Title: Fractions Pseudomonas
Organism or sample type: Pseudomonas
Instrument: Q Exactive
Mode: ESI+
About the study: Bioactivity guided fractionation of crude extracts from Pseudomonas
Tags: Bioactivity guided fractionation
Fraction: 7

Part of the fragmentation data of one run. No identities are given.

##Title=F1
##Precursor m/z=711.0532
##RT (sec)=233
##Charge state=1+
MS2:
94.0651|397
100.0214|202
128.0529|402
146.0260|83
162.0408|75
168.0088|296
172.0426|191
325.0670|237
371.0066|197
423.0013|77
505.0129|64
506.0367|101
522.9974|87
532.0373|100
564.0262|201
610.0151|509
693.0397|76
711.0616|999

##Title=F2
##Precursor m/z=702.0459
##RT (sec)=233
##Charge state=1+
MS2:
102.0373|264
128.0527|194
146.0269|690
172.0422|108
190.0315|283
219.0578|228
223.0113|81
247.0893|943
289.0085|999
293.0055|100
294.9427|70
307.0182|95
320.9982|82
324.0573|84
325.0671|699
333.9891|898
378.9869|355
702.0425|85

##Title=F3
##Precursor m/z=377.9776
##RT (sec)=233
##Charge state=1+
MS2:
100.0215|999
146.0601|40
209.9838|21
274.9928|44
279.0619|20
289.0086|985
293.0040|51
301.0074|42
307.0190|140
320.9984|135
333.9884|188

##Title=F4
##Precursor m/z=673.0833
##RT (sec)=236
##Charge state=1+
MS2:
94.0650|32
100.0215|33
128.0531|182
172.0421|39
190.0320|26
194.9570|26
263.0428|33
289.0587|32
321.0303|176
325.0668|249
345.0957|22
347.0493|41
348.0508|26
349.0240|732
367.0363|999
538.0461|35
583.1003|24
673.0858|269

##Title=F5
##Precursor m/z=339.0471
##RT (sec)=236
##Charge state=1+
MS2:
90.0372|75
158.0266|20
173.0706|53
176.0166|85
188.0941|999
190.0318|42
201.1019|594
219.9884|610
222.0218|938
277.0459|95
293.0407|47
293.1313|625
321.0359|422
339.0472|392

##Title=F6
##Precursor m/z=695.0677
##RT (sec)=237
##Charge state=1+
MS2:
168.0084|42
183.8310|42
235.0838|90
349.0249|91
367.0355|84
369.0362|47
371.0057|312
389.3010|48
474.9999|262
490.0439|158
548.0300|93
559.4358|50
561.1223|87
594.0200|999
605.0891|45
615.3641|45
617.0883|220
695.0712|581

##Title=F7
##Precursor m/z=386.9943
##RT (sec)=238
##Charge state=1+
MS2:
271.9846|26
285.9660|67
286.0000|56
287.9804|165
298.9949|194
301.0112|114
301.9404|141
303.9567|731
309.0163|60
311.9618|93
313.9771|105
317.9368|120
319.9720|23
324.9934|121
327.0279|311
343.0049|999
386.9933|719

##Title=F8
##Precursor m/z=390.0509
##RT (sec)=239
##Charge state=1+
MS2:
263.0427|45
279.0371|20
280.0028|48
289.0571|78
303.0360|63
321.0267|101
349.0253|527
367.0358|999

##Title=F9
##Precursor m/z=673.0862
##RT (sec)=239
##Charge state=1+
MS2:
94.0649|31
100.0215|39
128.0526|144
151.0576|34
172.0427|114
190.0310|31
303.0373|70
321.0291|105
325.0688|204
331.0126|36
349.0247|679
367.0359|999
538.0485|66
673.0927|221

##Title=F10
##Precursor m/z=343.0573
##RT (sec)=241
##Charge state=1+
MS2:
121.0282|120
126.0371|108
128.0327|87
146.0268|349
148.0225|116
172.0424|107
176.0704|82
178.0318|999
179.0354|108
180.0270|791
188.0373|118
189.0690|313
190.0316|95
206.0278|140
208.0421|100
226.0321|81
309.0912|115
343.0583|960

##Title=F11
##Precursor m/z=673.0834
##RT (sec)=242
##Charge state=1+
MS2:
94.0649|46
100.0216|64
128.0527|224
172.0424|98
190.0320|39
289.0580|54
303.0363|56
321.0312|109
325.0667|301
349.0253|680
367.0358|999
494.0440|47
510.0536|41
538.0477|66
673.0845|257

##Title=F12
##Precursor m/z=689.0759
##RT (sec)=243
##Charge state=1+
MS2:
94.0652|77
100.0214|248
128.0527|439
172.0425|194
303.0468|74
321.0274|148
325.0666|222
337.0229|87
341.0626|231
349.0253|694
363.0138|99
365.0192|376
367.0358|999
383.0306|758
554.0433|131
643.0757|76
671.0701|447
689.0797|393

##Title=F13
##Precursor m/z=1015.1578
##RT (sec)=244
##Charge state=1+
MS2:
100.0211|62
128.0527|173
172.0423|42
303.0187|38
321.0273|95
325.0680|55
349.0254|557
367.0360|999
383.9926|56
397.0622|170
441.0510|215
486.0725|49
487.0576|33
553.1151|30
579.1317|29
613.1185|79
647.1056|31
691.0944|261

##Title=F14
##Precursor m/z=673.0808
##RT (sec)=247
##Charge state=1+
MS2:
100.0217|54
128.0529|209
172.0427|120
190.0308|50
263.0424|26
280.0029|25
282.0188|23
289.0584|64
303.0362|75
321.0283|121
323.0465|26
325.0675|273
349.0246|635
367.0360|999
538.0502|83
673.0870|256

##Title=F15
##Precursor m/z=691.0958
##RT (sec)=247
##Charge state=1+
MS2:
100.0214|88
128.0526|141
263.0421|33
289.0606|50
303.0159|36
303.0394|38
321.0282|123
349.0252|564
367.0360|999
369.0341|46
383.0307|39
383.9933|39
385.0281|36
397.0609|121
441.0515|226
486.0750|56
613.1156|62
691.0915|106

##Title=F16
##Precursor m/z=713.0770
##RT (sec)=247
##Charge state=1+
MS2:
94.0650|66
128.0527|76
146.0264|72
289.8810|47
371.0067|65
389.0195|710
404.9934|164
475.0001|170
490.0422|55
508.0551|357
566.0415|181
575.0966|88
577.1085|54
578.0446|349
589.1111|279
612.0300|999
669.0847|98
713.0762|609

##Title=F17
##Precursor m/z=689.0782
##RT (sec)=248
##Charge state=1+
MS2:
94.0650|86
100.0214|281
128.0527|348
172.0430|202
190.0319|71
289.0583|101
321.0304|142
325.0667|127
337.0268|110
341.0632|207
349.0249|613
365.0192|242
367.0361|999
383.0311|676
554.0476|104
643.0769|43
671.0707|426
689.0804|356

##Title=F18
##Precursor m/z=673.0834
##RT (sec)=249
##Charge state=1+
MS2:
100.0218|42
128.0526|176
172.0425|40
190.0325|39
283.9999|29
301.6851|27
303.0387|31
307.8738|27
321.0317|142
323.0453|27
325.0672|277
331.0166|32
349.0254|614
367.0356|999
510.0543|35
538.0488|39
618.3457|27
673.0869|282

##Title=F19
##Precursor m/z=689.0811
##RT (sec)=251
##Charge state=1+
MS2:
94.0650|48
100.0216|244
128.0527|380
172.0426|183
206.0276|47
303.0952|65
325.0672|191
337.0260|71
341.0613|243
349.0254|900
365.0195|288
367.0357|999
383.0313|682
431.2247|165
554.0429|69
643.0765|54
671.0689|432
689.0779|356

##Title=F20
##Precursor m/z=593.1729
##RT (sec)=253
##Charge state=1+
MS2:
85.9670|45
107.0128|41
129.0106|40
142.9417|43
147.0024|52
283.1305|171
299.0947|183
303.0385|74
317.1053|459
333.0507|70
333.1068|630
333.1660|66
333.2015|310
335.1162|77
349.0247|525
367.0366|999
533.7197|52

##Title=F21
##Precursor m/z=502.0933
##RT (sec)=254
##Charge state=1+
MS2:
100.0214|138
116.9825|134
120.0441|118
137.0054|195
175.0864|744
178.0318|37
187.0866|98
190.0319|726
220.0664|44
221.0742|388
233.0741|210
236.0196|999
277.0460|207
303.0609|37
376.1113|39
410.0986|67
425.0430|72
456.0845|58

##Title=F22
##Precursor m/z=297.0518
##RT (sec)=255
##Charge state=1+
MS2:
114.0371|93
116.0328|86
130.0320|535
131.0357|50
132.0277|479
142.0320|312
143.0356|41
144.0277|298
175.0864|104
178.0153|425
190.0319|73
192.0270|48
195.1012|117
237.1482|149
249.0690|42
251.0641|41
279.1584|66
297.0522|999

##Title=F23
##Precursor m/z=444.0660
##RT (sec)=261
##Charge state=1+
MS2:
120.0443|272
137.0053|40
176.0166|61
178.0319|472
194.0267|45
205.0428|253
206.0268|691
208.0429|118
221.0379|306
222.0218|999
224.0375|938
225.1269|46
408.0468|217

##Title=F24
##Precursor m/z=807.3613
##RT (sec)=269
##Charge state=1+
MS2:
99.0551|70
142.0858|98
184.0973|105
211.0426|74
239.0733|359
309.1510|118
319.0626|170
321.0793|28
407.1995|77
509.2677|999

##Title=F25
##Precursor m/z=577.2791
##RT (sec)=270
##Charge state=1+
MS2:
116.0592|18
139.0843|34
189.0690|88
190.0326|34
222.0210|31
267.1328|35
279.0620|24
283.1294|34
299.1248|309
301.1414|264
305.0607|25
317.1354|103
319.1517|26
332.0857|23
333.0890|24
334.0797|44
559.2649|46
577.2764|999

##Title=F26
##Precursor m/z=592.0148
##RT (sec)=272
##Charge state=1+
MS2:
82.0654|29
94.0651|23
100.0214|135
128.0526|145
146.0272|138
303.9556|25
343.0045|34
358.9948|29
361.0139|39
389.0070|87
404.9958|94
428.9835|104
444.9600|47
446.9747|24
474.9895|999
488.0196|36
490.9680|215
592.0129|474

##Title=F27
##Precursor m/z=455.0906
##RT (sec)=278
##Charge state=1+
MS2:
156.9696|24
216.0285|463
230.0256|181
232.0005|26
248.0559|195
306.8895|23
313.9715|26
408.9759|99
423.0641|999
455.0887|123

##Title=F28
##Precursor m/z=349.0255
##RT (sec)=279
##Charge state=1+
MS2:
261.0270|35
263.0421|211
264.0077|34
277.0220|45
277.0576|42
279.0375|90
280.0035|207
282.0202|55
283.9983|36
289.0577|221
303.0414|180
305.0162|50
306.0071|50
316.0457|86
321.0283|335
323.0471|53
331.0125|42
349.0253|999

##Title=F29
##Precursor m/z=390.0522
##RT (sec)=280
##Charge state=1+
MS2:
263.0423|41
280.0039|41
282.0203|22
289.0576|82
303.0360|69
316.0457|24
321.0261|124
323.0463|24
331.0143|26
349.0255|621
367.0360|999

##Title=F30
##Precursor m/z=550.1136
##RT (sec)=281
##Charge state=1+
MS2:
88.0217|22
100.0218|22
120.0442|147
121.0282|88
134.0266|74
144.0475|32
146.0271|277
172.0427|159
174.0548|38
176.0707|111
178.0318|123
189.0689|549
190.0312|24
206.0289|77
208.0426|999
309.0897|278
343.0779|301

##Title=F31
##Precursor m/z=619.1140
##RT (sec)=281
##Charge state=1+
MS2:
112.0214|38
120.0443|53
137.0054|64
178.0319|21
190.0315|50
205.0430|178
208.0428|216
231.0592|74
275.0302|108
336.0797|70
394.0684|100
412.0781|999

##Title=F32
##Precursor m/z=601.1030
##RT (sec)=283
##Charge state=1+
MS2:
137.0055|46
190.0319|750
205.0432|180
208.0430|45
217.0437|29
220.0428|118
248.0182|35
311.0291|256
336.0799|553
348.0795|226
365.0407|310
367.0553|182
382.0673|32
394.0672|300
418.0669|442
430.0665|433
479.6753|29
601.1027|999

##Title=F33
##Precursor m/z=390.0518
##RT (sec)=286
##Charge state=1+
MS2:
94.0649|22
263.0426|28
280.0040|49
282.0206|20
289.0576|74
303.0414|65
321.0263|108
323.0470|33
349.0253|562
367.0359|999

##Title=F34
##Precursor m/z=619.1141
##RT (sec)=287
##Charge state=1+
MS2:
120.0447|32
137.0053|98
146.0253|21
172.0428|25
178.0321|88
190.0323|82
200.7786|22
200.8570|22
205.0430|336
208.0427|594
231.0593|75
275.0302|126
325.0672|30
394.0678|117
412.0778|999
605.6078|25

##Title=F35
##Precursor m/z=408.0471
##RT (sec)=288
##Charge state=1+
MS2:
176.0163|117
222.0219|999
349.0247|24
367.0361|49
408.0469|107

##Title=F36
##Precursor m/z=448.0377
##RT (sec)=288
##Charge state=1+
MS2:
137.0054|277
139.0011|239
206.0268|515
207.0303|437
208.0229|337
208.0423|619
209.0262|257
209.0456|528
210.0371|535
211.0412|402
222.0583|858
223.0615|800
224.0528|624
225.0570|645
228.0090|999
243.0198|343
370.0562|240
416.0627|346

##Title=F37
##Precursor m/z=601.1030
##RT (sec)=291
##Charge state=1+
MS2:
98.9898|47
101.0595|53
183.1167|56
190.0320|652
205.0434|78
220.0435|92
229.0408|58
311.0321|139
336.0798|599
348.0807|151
365.0412|950
367.0563|235
379.0593|50
394.0670|218
430.0672|89
460.3730|47
523.6878|53
601.1021|999

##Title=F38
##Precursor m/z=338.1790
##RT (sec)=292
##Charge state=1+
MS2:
79.0231|16
100.0206|23
196.0787|31
234.1851|84
238.1241|178
266.1557|130
267.1647|333
279.1274|18
280.1353|18
294.1520|31
310.1829|576
338.1778|999

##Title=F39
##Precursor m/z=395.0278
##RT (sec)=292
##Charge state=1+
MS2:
128.9826|23
190.0319|74
289.0582|60
303.0364|52
321.0268|78
348.9810|20
349.0251|594
366.0534|36
367.0346|999

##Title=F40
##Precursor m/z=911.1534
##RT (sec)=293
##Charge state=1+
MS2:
228.0088|999
230.0246|220
435.0441|244
467.0699|477

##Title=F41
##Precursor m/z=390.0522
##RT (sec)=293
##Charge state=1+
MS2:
263.0429|43
280.0038|38
282.0204|34
289.0576|63
303.0357|57
321.0271|117
349.0255|568
367.0359|999

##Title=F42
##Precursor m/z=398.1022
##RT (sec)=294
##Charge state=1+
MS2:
85.0107|359
102.0369|142
118.9983|166
144.0479|136
150.0408|65
160.0250|463
175.0868|869
178.0352|879
186.0404|60
187.0847|53
190.0319|999
191.0672|717
219.0627|456
220.0676|67
221.0740|647
245.0778|209
380.0914|486
398.1032|841

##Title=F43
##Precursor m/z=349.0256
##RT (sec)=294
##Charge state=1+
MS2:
94.0654|44
134.9615|34
261.0257|42
263.0429|144
279.0362|49
280.0045|153
282.0181|67
289.0583|319
303.0366|174
321.0284|381
349.0256|999

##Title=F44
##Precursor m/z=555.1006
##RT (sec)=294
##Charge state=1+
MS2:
100.0215|972
158.0093|65
174.9703|60
175.0865|761
178.0319|114
187.0864|61
188.0941|98
190.0320|450
201.1021|70
215.9970|272
221.0743|533
275.0304|81
277.0474|386
279.0619|77
301.0457|64
302.0536|315
335.0337|999
555.0974|97

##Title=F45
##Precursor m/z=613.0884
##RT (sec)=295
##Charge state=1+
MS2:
100.0212|37
152.0531|133
155.9938|31
174.9702|118
175.0866|116
178.0320|784
190.0317|127
215.9966|249
217.0427|27
221.0745|41
289.0445|30
337.0518|32
347.0341|367
359.0352|45
360.0416|126
388.0612|235
393.0217|999
613.0896|175

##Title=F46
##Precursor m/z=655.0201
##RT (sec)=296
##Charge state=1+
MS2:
79.9399|38
165.8060|53
420.9771|69
447.9839|90
463.0467|796
655.0223|999

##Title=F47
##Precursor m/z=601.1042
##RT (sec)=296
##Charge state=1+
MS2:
128.0526|285
143.0865|73
146.0268|72
172.0425|308
178.0317|100
190.0324|658
205.0425|237
220.0439|88
325.0676|563
336.0792|999
348.0793|251
349.0843|63
365.0412|363
367.0573|65
394.0670|308
437.8987|64
575.6460|68
601.1048|923

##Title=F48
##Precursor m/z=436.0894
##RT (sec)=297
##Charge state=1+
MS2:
121.0283|999
122.0316|516
178.0318|317
180.0276|126
190.0321|282
191.0351|300
208.0419|471
209.0453|531
210.0384|399
211.0409|416
226.0153|505
227.0185|515
228.0081|121
229.0530|128
297.0531|251
298.0555|419
418.0777|257
436.0898|112

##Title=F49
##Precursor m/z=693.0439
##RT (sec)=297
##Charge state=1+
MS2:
94.0649|51
96.0806|46
100.0215|999
128.0529|351
146.0269|800
161.0966|46
180.0480|56
279.0622|130
301.0111|57
340.9890|115
343.0056|297
386.9739|62
404.9822|119
441.0047|46
444.0302|66
488.0213|377
548.0284|103
693.0438|343

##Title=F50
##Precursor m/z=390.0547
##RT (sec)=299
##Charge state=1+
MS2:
263.0426|57
280.0044|39
282.0196|22
289.0577|87
303.0366|65
306.0063|21
321.0262|123
323.0447|37
349.0253|633
367.0358|999

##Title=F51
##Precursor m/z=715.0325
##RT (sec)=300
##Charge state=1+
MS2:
168.0087|652
301.0421|36
325.9382|22
329.0382|999
349.0105|30
364.9850|103
382.9974|33
408.9763|432
424.9525|38
570.0082|26
715.0283|124

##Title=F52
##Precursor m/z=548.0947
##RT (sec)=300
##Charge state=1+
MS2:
117.0481|39
121.0283|98
128.0528|63
134.0268|96
144.0477|42
146.0269|610
146.0598|33
172.0429|86
174.0549|116
176.0703|269
178.0312|50
189.0690|999
206.0265|60
208.0424|301
240.0147|28
309.0895|421
341.0628|32

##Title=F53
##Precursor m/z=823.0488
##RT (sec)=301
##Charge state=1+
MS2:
102.9670|46
120.0442|252
130.9619|120
136.0425|383
137.0054|96
172.9545|113
206.0268|83
219.0342|130
220.0421|108
246.0033|28
249.9987|820
258.0040|32
259.0114|79
285.9985|93
291.9913|255
319.9863|999
385.0348|101
439.0231|395

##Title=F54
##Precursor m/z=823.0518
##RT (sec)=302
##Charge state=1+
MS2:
102.9668|58
120.0443|227
130.9620|104
136.0425|382
137.0056|95
172.9547|114
206.0269|80
219.0349|144
220.0422|122
246.0042|29
249.9989|854
258.0035|34
259.0111|77
285.9992|71
291.9912|243
319.9864|999
385.0345|92
439.0235|383

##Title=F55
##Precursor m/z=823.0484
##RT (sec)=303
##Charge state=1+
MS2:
102.9669|26
120.0444|214
130.9621|119
136.0426|400
137.0054|79
172.9547|119
206.0270|73
219.0350|135
220.0433|145
234.0033|27
249.9988|812
259.0112|40
285.9981|76
291.9912|273
319.9865|999
385.0331|88
439.0237|387
755.2604|20

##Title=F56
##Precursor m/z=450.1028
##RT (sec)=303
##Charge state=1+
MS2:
135.1176|43
137.0057|295
138.0079|53
139.0011|152
178.0322|358
179.0363|177
180.0274|63
181.0301|55
190.0313|61
206.0269|53
208.0426|999
209.0460|837
210.0366|613
211.0413|554
227.2692|42
418.0768|693
430.1562|42
432.0941|52

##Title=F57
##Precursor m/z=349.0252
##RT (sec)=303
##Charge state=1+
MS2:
94.0655|56
100.0212|57
133.8267|45
170.0097|45
182.0817|45
263.0421|80
277.0577|52
279.0376|74
280.0013|167
289.0577|208
303.0384|194
316.0446|61
317.0401|66
321.0270|359
323.0451|52
349.0251|999

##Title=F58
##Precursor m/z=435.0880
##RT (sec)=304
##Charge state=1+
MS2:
120.0443|182
121.0283|999
122.0316|109
178.0319|91
180.0268|57
190.0319|187
191.0357|54
192.0267|125
208.0425|570
209.0455|125
210.0372|451
226.0158|180
226.0523|137
228.0093|198
228.0475|92
297.0522|164
417.0744|68
435.0895|67

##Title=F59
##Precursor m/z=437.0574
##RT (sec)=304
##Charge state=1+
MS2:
121.0283|37
128.0526|83
143.0104|22
172.0423|82
208.0423|85
210.0382|39
228.0098|47
230.0245|999
283.1302|193
289.0089|35
305.7785|23
317.1177|562
325.0666|262
333.9910|35
437.0614|27

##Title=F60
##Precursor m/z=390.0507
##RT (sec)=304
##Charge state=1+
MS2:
289.0573|73
303.0414|72
321.0276|120
349.0253|520
367.0359|999

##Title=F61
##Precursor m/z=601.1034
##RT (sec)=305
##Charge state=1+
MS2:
98.9897|55
190.0318|478
205.0430|252
208.0421|103
220.0425|66
311.0306|113
325.0666|67
336.0798|546
348.0812|221
365.0408|679
367.0566|174
379.0573|89
382.0672|70
394.0677|241
418.0674|66
430.0675|180
448.0775|55
601.1026|999

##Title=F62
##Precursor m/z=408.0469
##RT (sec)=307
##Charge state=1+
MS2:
176.0162|106
222.0218|999
408.0465|133

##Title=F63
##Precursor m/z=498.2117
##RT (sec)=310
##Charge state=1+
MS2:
178.0316|40
208.0432|39
233.0426|40
234.0388|902
275.2000|999
276.2034|41
436.2115|55
454.2195|153
498.2098|23

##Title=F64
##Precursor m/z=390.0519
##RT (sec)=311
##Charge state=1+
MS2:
135.1163|20
280.0037|26
289.0581|59
303.0382|51
321.0280|156
349.0251|557
367.0359|999

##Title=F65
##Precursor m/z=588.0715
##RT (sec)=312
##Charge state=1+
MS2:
114.9667|37
137.0054|64
163.0211|89
190.0319|120
208.0423|169
234.0040|999
261.9987|120
263.0811|38
265.0961|29
266.1045|42
281.0917|146
282.0578|244
294.0992|51
309.0685|238
327.0795|193
381.0354|98
383.0526|26
588.0701|99

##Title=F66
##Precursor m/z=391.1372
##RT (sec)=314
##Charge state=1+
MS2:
111.0802|12
149.0231|63
173.0705|13
183.0844|8
187.0863|30
188.0940|225
201.1017|133
202.1111|7
250.0056|25
263.0131|49
270.1473|10
281.0742|9
299.1747|26
345.1627|202
350.0267|33
368.0385|53
373.1217|45
391.1332|999

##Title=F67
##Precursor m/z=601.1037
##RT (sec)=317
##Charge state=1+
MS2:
120.0443|81
137.0053|232
190.0322|999
205.0424|89
208.0429|260
311.0297|293
336.0807|81
339.0658|127
357.0773|147
365.0417|264
394.0671|647
425.7682|66
430.0677|301
514.7277|68
565.2028|526
601.1069|514

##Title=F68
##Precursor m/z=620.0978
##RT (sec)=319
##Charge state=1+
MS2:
120.0442|47
137.0054|281
190.0319|213
191.0389|205
192.0445|48
202.0316|67
205.0428|64
208.0425|675
222.0584|107
230.0273|97
234.0040|335
235.0120|228
261.9988|93
381.0359|838
382.0437|999
394.0672|81
395.0715|152
602.1015|52

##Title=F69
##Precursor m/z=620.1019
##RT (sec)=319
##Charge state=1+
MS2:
137.0054|377
190.0318|545
191.0380|378
205.0426|178
206.0457|79
208.0425|729
209.0454|79
217.0431|129
222.0581|105
230.0270|130
234.0040|344
235.0118|239
261.9991|98
381.0360|742
382.0435|999
394.0686|156
395.0716|299
602.1049|100

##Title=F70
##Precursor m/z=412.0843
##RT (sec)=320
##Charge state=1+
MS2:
178.0321|39
190.0321|69
205.0430|155
206.0274|28
208.0426|74
252.0008|38
265.0108|72
266.0134|86
344.0831|26
352.0352|27
353.0369|91
364.0279|52
365.0375|185
379.0523|80
394.0762|999
412.0868|108

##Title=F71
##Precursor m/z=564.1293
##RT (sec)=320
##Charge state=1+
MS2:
112.0390|57
120.0471|27
121.0280|45
128.0527|296
131.0491|41
138.8152|25
146.0269|144
146.0601|32
172.0427|326
174.0545|176
190.0320|195
206.0300|33
206.0809|512
208.0433|56
223.2034|28
240.0683|303
303.8932|27
325.0669|999

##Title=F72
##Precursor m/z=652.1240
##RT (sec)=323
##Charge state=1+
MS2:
120.0443|24
137.0052|240
178.0324|53
190.0320|51
206.0269|247
208.0425|999
222.0582|240
367.0575|73
395.0515|70
413.0610|315

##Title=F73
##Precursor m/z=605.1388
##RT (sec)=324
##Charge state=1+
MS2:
87.0440|86
100.0214|202
146.0269|959
160.0756|999
172.0426|307
175.0863|190
177.1273|177
178.1307|116
190.0318|162
204.0476|200
205.0555|54
207.1015|88
219.0591|105
221.0743|423
263.1635|69
264.1673|57
383.0877|213
426.0968|107

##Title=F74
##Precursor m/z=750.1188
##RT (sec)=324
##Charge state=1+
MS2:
128.0528|237
146.0268|71
172.0422|229
190.0318|134
206.0271|140
221.0390|29
222.0216|100
325.0671|999
